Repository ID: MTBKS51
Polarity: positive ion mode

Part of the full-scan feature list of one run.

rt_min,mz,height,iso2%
17.16,399.315,9.2e1,-
17.16,703.553,7.3e1,-
17.16,313.236,7.1e1,-
17.16,660.514,7.0e1,-
17.16,611.184,6.6e1,-
17.16,291.253,6.3e1,-
17.16,688.678,6.0e1,-
17.16,920.727,5.4e1,-
17.16,772.618,5.0e1,-
17.16,832.246,3.8e1,-
17.17,455.388,1.2e2,-
17.17,480.432,1.2e2,-
17.17,499.401,1.2e2,-
17.17,674.646,9.7e1,-
17.17,701.586,9.7e1,-
17.17,603.556,9.6e1,-
17.17,504.445,9.4e1,-
17.17,516.439,9.3e1,-
17.17,383.329,7.0e1,-
17.17,677.649,6.6e1,-
17.17,630.477,6.1e1,-
17.17,751.536,5.6e1,-
17.17,146.984,5.6e1,-
17.17,583.596,5.4e1,-
17.17,720.727,3.6e1,-
17.17,546.492,1.2e2,-
17.17,507.456,1.2e2,-
17.17,636.633,1.2e2,-
17.17,690.660,1.1e2,-
17.17,703.570,1.1e2,-
17.17,652.571,8.6e1,-
17.17,486.402,6.8e1,-
17.17,658.643,6.6e1,-
17.17,426.391,6.5e1,-
17.17,758.595,4.9e1,-
17.17,752.645,3.9e1,-
17.18,453.412,8.6e1,-
17.18,621.608,8.6e1,-
17.18,457.344,7.0e1,-
17.18,533.370,6.5e1,-
17.18,702.696,4.9e1,-
17.18,251.183,3.8e1,-
17.19,461.379,1.2e2,-
17.19,506.463,1.2e2,-
17.19,616.463,1.0e2,-
17.19,417.312,8.0e1,-
17.19,500.406,6.3e1,-
17.19,392.301,6.2e1,-
17.19,555.565,4.7e1,-
17.19,427.304,4.6e1,-
17.19,791.611,4.5e1,-
17.19,718.719,4.2e1,-
17.20,452.397,1.2e2,-
17.20,466.423,1.1e2,-
17.20,655.557,9.2e1,-
17.20,420.338,8.4e1,-
17.20,540.549,8.3e1,-
17.20,422.371,7.5e1,-
17.20,696.621,6.7e1,-
17.20,448.387,6.2e1,-
17.20,742.601,6.0e1,-
17.20,725.620,5.6e1,-
17.20,402.294,5.5e1,-
17.20,352.303,4.6e1,-
17.20,484.492,4.0e1,-
17.20,833.244,3.9e1,-
17.21,510.496,1.2e2,-
17.21,495.456,1.2e2,-
17.21,599.510,1.2e2,-
17.21,744.587,8.6e1,-
17.21,436.387,8.1e1,-
17.21,498.502,6.2e1,-
17.21,667.564,6.1e1,-
17.21,661.642,5.5e1,-
17.21,773.618,3.3e1,-
17.22,527.427,1.1e2,-
17.22,429.316,1.1e2,-
17.22,495.447,1.1e2,-
17.22,591.557,1.1e2,-
17.22,630.589,1.1e2,-
17.22,503.425,1.1e2,-
17.22,407.335,8.9e1,-
17.22,511.493,8.4e1,-
17.22,685.580,7.6e1,-
17.22,460.381,7.1e1,-
17.22,625.653,4.2e1,-
17.22,394.336,8.3e1,-
17.22,689.551,7.6e1,-
17.22,322.292,5.8e1,-
17.22,511.391,5.1e1,-
17.22,621.429,4.5e1,-
17.22,195.122,3.9e1,-
17.23,494.456,1.2e2,-
17.23,619.584,1.2e2,-
17.23,481.435,1.1e2,-
17.23,464.417,9.8e1,-
17.23,385.292,6.5e1,-
17.23,617.582,6.2e1,-
17.23,470.453,6.0e1,-
17.23,777.555,3.2e1,-
17.24,519.459,1.2e2,-
17.24,644.608,9.5e1,-
17.24,397.336,7.8e1,-
17.24,383.338,5.5e1,-
17.24,539.415,4.8e1,-
17.24,470.374,4.8e1,-
17.24,790.590,4.8e1,-
17.25,509.470,1.2e2,-
17.25,494.460,1.2e2,-
17.25,627.545,1.0e2,-
17.25,647.593,9.6e1,-
17.25,379.307,9.6e1,-
17.25,405.320,8.0e1,-
17.25,395.336,7.7e1,-
17.25,446.340,6.2e1,-
17.25,788.617,6.0e1,-
17.25,406.337,5.8e1,-
17.25,349.288,4.3e1,-
17.26,554.553,1.2e2,-
17.26,650.643,1.2e2,-
17.26,537.508,1.2e2,-
17.26,273.169,1.2e2,-
17.26,662.646,1.2e2,-
17.26,569.464,1.1e2,-
17.26,526.533,9.9e1,-
17.26,505.446,9.4e1,-
17.26,643.552,9.1e1,-
17.26,639.549,8.9e1,-
17.26,568.478,8.8e1,-
17.26,659.518,8.0e1,-
17.26,623.626,6.7e1,-
17.26,433.346,6.3e1,-
17.27,626.549,1.2e2,-
17.27,558.483,1.2e2,-
17.27,670.589,1.2e2,-
17.27,559.488,1.1e2,-
17.27,603.547,1.0e2,-
17.27,408.359,9.2e1,-
17.27,674.651,8.7e1,-
17.27,394.343,8.7e1,-
17.27,654.578,8.4e1,-
17.27,712.619,8.4e1,-
17.27,448.381,7.1e1,-
17.27,525.415,5.8e1,-
17.27,336.288,5.5e1,-
17.27,426.393,4.9e1,-
17.28,642.570,1.2e2,-
17.28,503.422,1.1e2,-
17.28,475.393,1.1e2,-
17.28,530.448,1.0e2,-
17.28,453.405,1.0e2,-
17.28,687.594,9.3e1,-
17.28,515.425,9.3e1,-
17.28,679.607,8.7e1,-
17.28,501.409,8.4e1,-
17.28,313.232,7.0e1,-
17.28,707.494,6.3e1,-
17.28,633.609,6.3e1,-
17.28,486.393,6.1e1,-
17.28,533.359,5.6e1,-
17.28,729.598,4.6e1,-
17.28,358.265,4.2e1,-
17.28,759.591,4.1e1,-
17.28,795.537,3.5e1,-
17.28,610.616,1.2e2,-
17.28,491.425,1.1e2,-
17.28,512.511,8.9e1,-
17.28,553.548,8.8e1,-
17.28,411.360,8.4e1,-
17.28,685.595,8.3e1,-
17.28,540.454,8.3e1,-
17.28,704.540,6.2e1,-
17.28,229.141,4.3e1,-
17.28,555.575,4.2e1,-
17.28,259.154,3.9e1,-
17.29,612.535,1.2e2,-
17.29,479.429,1.1e2,-
17.29,545.470,1.0e2,-
17.29,425.377,8.2e1,-
17.29,716.565,7.0e1,-
17.29,688.666,6.8e1,-
17.29,403.302,5.9e1,-
17.30,366.321,1.2e2,-
17.30,616.478,1.2e2,-
17.30,646.626,1.2e2,-
17.30,478.429,9.9e1,-
17.30,461.384,9.4e1,-
17.30,371.288,8.3e1,-
17.30,354.286,5.7e1,-
17.30,772.627,4.4e1,-
17.30,801.630,3.3e1,-
17.30,694.725,3.2e1,-
17.31,636.636,1.2e2,-
17.31,490.424,8.0e1,-
17.31,603.563,7.2e1,-
17.31,641.540,7.0e1,-
17.31,422.361,6.2e1,-
17.31,514.430,6.0e1,-
17.31,352.302,3.9e1,-
17.31,716.715,3.8e1,-
17.31,800.665,3.6e1,-
17.32,567.564,8.9e1,-
17.32,611.538,7.8e1,-
17.32,408.352,7.7e1,-
17.32,740.643,7.6e1,-
17.32,525.427,6.0e1,-
17.32,583.607,5.0e1,-
17.32,611.182,4.7e1,-
17.32,456.447,4.6e1,-
17.33,670.578,1.2e2,-
17.33,597.495,8.3e1,-
17.33,102.091,7.5e1,-
17.33,721.563,7.5e1,-
17.33,471.367,7.0e1,-
17.33,669.566,6.5e1,-
17.33,381.319,6.3e1,-
17.33,696.509,5.2e1,-
17.33,427.303,4.1e1,-
17.33,595.581,1.2e2,-
17.33,747.548,1.2e2,-
17.33,668.598,9.8e1,-
17.33,477.414,9.7e1,-
17.33,635.610,9.6e1,-
17.33,541.444,8.5e1,-
17.33,490.435,6.7e1,-
17.33,660.509,6.6e1,-
17.33,367.318,4.8e1,-
17.34,698.607,1.1e2,-
17.34,685.443,1.0e2,-
17.34,501.403,8.6e1,-
17.34,381.326,6.9e1,-
17.34,146.981,5.8e1,-
17.34,718.712,4.3e1,-
17.34,556.577,3.6e1,-
17.35,523.488,1.2e2,-
17.35,496.475,1.1e2,-
17.35,489.406,1.1e2,-
17.35,680.485,9.9e1,-
17.35,540.549,9.7e1,-
17.35,659.526,8.8e1,-
17.35,399.314,8.6e1,-
17.35,597.506,8.4e1,-
17.35,639.529,8.3e1,-
17.35,671.590,8.0e1,-
17.35,582.494,6.6e1,-
17.35,727.621,6.5e1,-
17.35,738.629,6.4e1,-
17.35,704.702,6.1e1,-
17.35,788.619,4.7e1,-
17.35,505.329,4.3e1,-
17.36,624.628,9.8e1,-
17.36,655.560,9.2e1,-
17.36,736.557,7.2e1,-
17.36,748.543,5.0e1,-
17.36,723.624,4.6e1,-
17.36,427.401,3.6e1,-
17.36,639.663,3.6e1,-
17.37,726.627,1.0e2,-
17.37,712.611,8.1e1,-
17.37,525.514,7.6e1,-
17.37,744.593,6.7e1,-
17.37,624.529,6.6e1,-
17.37,661.632,6.0e1,-
17.37,484.488,5.0e1,-
17.37,992.766,4.3e1,-
17.37,470.465,4.0e1,-
17.38,616.577,1.1e2,-
17.38,553.543,9.5e1,-
17.38,422.366,6.6e1,-
17.38,536.161,4.9e1,-
17.39,517.439,1.1e2,-
17.39,676.661,1.0e2,-
17.39,525.508,9.4e1,-
17.39,511.398,6.7e1,-
17.39,500.401,5.9e1,-
17.39,545.470,1.2e2,-
17.39,640.566,1.2e2,-
17.39,443.337,1.1e2,-
17.39,668.611,8.5e1,-
17.39,667.572,7.6e1,-
17.39,488.400,7.6e1,-
17.39,623.527,7.4e1,-
17.39,653.550,6.6e1,-
17.39,291.256,5.7e1,-
17.39,611.194,4.5e1,-
17.39,434.366,3.7e1,-
17.39,149.025,3.2e1,-
17.40,582.586,1.2e2,-
17.40,674.652,9.1e1,-
17.40,408.358,8.9e1,-
17.40,909.656,8.6e1,-
17.40,746.573,8.6e1,-
17.40,948.729,7.3e1,-
17.40,431.333,6.6e1,-
17.40,486.400,6.5e1,-
17.40,462.402,6.4e1,-
17.40,498.498,6.2e1,-
17.40,745.585,5.3e1,-
17.40,569.578,5.0e1,-
17.40,416.307,3.3e1,-
17.41,563.523,1.2e2,-
17.41,473.366,1.2e2,-
17.41,904.702,1.2e2,-
17.41,574.523,1.2e2,-
17.41,463.398,1.0e2,-
17.41,477.406,9.7e1,-
17.41,526.537,9.0e1,-
17.41,453.409,9.0e1,-
17.41,458.371,3.8e1,-
17.41,635.412,3.5e1,-
17.42,672.537,7.2e1,-
17.42,790.603,7.0e1,-
17.42,497.475,6.2e1,-
17.42,358.264,4.1e1,-
17.42,369.314,3.6e1,-
17.43,465.410,1.1e2,-
17.43,657.561,9.8e1,-
17.43,627.540,9.0e1,-
17.43,690.677,9.0e1,-
17.43,865.637,8.1e1,-
17.43,433.351,7.0e1,-
17.43,717.565,6.7e1,-
17.43,448.383,6.4e1,-
17.43,336.294,5.1e1,-
17.43,598.626,4.1e1,-
17.44,646.622,1.2e2,-
17.44,650.647,1.1e2,-
17.44,464.410,9.8e1,-
17.44,559.489,9.2e1,-
17.44,721.571,7.7e1,-
17.44,754.649,6.1e1,-
17.44,704.548,6.1e1,-
17.44,442.359,4.6e1,-
17.44,716.702,4.2e1,-
17.44,427.395,4.1e1,-
17.44,398.357,3.7e1,-
17.44,513.525,3.6e1,-
17.44,775.243,3.5e1,-
17.44,430.334,3.3e1,-
17.44,527.430,1.2e2,-
17.44,513.415,1.1e2,-
17.44,273.171,1.0e2,-
17.44,821.607,9.3e1,-
17.44,383.333,7.0e1,-
17.44,631.592,6.5e1,-
17.44,837.586,5.4e1,-
17.44,748.575,5.3e1,-
17.44,874.701,5.0e1,-
17.44,787.616,4.4e1,-
17.45,459.347,1.1e2,-
17.45,598.516,1.0e2,-
17.45,540.542,9.8e1,-
17.45,569.471,9.8e1,-
17.45,610.626,9.6e1,-
17.45,821.601,8.5e1,-
17.45,476.412,8.3e1,-
17.45,654.589,8.3e1,-
17.45,830.654,7.6e1,-
17.45,422.370,6.7e1,-
17.45,417.319,6.6e1,-
17.45,583.595,4.9e1,-
17.46,561.503,1.2e2,-
17.46,547.488,1.2e2,-
17.46,518.456,1.2e2,-
17.46,510.496,1.2e2,-
17.46,662.636,1.2e2,-
17.46,589.540,1.1e2,-
17.46,544.465,9.3e1,-
17.46,567.558,9.3e1,-
17.46,421.352,7.7e1,-
17.46,409.355,7.0e1,-
17.46,677.682,3.8e1,-
17.46,103.957,3.5e1,-
17.47,543.454,1.1e2,-
17.47,616.473,9.4e1,-
17.47,415.299,8.2e1,-
17.47,647.627,7.5e1,-
17.47,420.344,5.9e1,-
17.47,761.589,4.7e1,-
17.47,800.648,3.2e1,-
17.48,366.318,1.2e2,-
17.48,492.438,1.0e2,-
17.48,555.456,8.6e1,-
17.48,540.445,7.9e1,-
17.48,761.222,6.9e1,-
17.48,489.332,6.4e1,-
17.48,773.237,5.8e1,-
17.48,500.411,5.8e1,-
17.48,704.715,5.4e1,-
17.49,543.445,1.2e2,-
17.49,777.571,1.1e2,-
17.49,617.483,9.2e1,-
17.49,772.244,8.0e1,-
17.49,669.582,7.4e1,-
17.49,793.570,7.0e1,-
17.49,754.664,6.0e1,-
17.49,735.577,5.9e1,-
17.49,609.623,5.8e1,-
17.49,291.251,5.0e1,-
17.49,787.640,4.5e1,-
